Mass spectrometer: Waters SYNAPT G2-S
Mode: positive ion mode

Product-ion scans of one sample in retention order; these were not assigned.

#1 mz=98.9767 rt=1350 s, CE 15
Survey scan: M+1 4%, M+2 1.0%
mz = 50.930,67.022,75.966,89.888
I = 100,59,34,37

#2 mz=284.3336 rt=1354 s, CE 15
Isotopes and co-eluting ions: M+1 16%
mz = 52.044,200.250,211.060,228.853,284.334
I = 1,1,1,1,100

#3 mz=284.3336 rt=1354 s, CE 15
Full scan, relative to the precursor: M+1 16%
mz = 157.179,229.214,284.334
I = 1,1,100

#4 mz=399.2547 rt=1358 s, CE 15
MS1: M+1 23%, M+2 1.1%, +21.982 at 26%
mz = 92.888,119.863,121.023,123.841,125.924,169.195,206.141,292.799,309.786,311.293,313.703,333.939,339.930,349.754,363.324,373.410,395.941,396.397
I = 49,80,49,74,57,52,65,51,46,100,54,64,48,48,52,58,85,51

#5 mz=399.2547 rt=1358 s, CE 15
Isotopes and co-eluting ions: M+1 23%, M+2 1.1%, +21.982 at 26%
mz = 166.086,166.096,174.938,194.962,215.822,232.181,243.214,271.203,271.232,282.911,286.093,296.292,299.876,303.240,342.949,362.238,365.365,382.188
I = 49,47,28,32,56,70,28,46,33,31,49,30,100,36,58,44,43,67

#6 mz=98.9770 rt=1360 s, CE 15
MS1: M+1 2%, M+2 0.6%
mz = 52.056,59.060,62.901,65.019,67.083,71.021,72.018,72.880,72.952,73.968,73.988,76.922,81.086,81.942,90.950,91.011,91.125,95.918
I = 37,35,23,42,46,26,72,100,35,23,30,32,45,24,46,45,31,34

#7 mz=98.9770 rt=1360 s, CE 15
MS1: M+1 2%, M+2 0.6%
mz = 65.076,68.513,76.860,77.697,87.778,96.663
I = 35,100,40,43,55,31

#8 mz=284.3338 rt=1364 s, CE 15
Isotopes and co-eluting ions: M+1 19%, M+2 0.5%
mz = 66.906,113.073,165.023,170.196,179.119,192.210,260.889,275.050,284.334
I = 1,1,1,1,1,1,1,1,100

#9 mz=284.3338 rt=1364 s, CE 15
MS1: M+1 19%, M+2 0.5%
mz = 131.007,191.931,193.105,258.766,284.334
I = 1,1,1,1,100

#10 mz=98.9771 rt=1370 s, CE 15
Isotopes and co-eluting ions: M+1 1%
mz = 56.976,58.914,59.965,62.013,62.961,65.936,69.921,70.062,75.890,83.024,84.002,84.085,85.866,86.088,90.044,90.860
I = 25,27,55,47,62,62,49,100,38,51,69,56,25,51,29,47

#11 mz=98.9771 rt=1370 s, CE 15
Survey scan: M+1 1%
mz = 79.550,95.964
I = 100,35

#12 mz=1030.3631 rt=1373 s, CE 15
mz = 102.026,136.064,261.129,421.291,422.298,428.039,429.051,514.695,523.364,524.363,525.352,528.400,660.215,800.846,863.479,984.559,1003.564,1030.364
I = 4,11,8,14,6,21,5,4,100,29,17,4,4,4,5,5,4,59
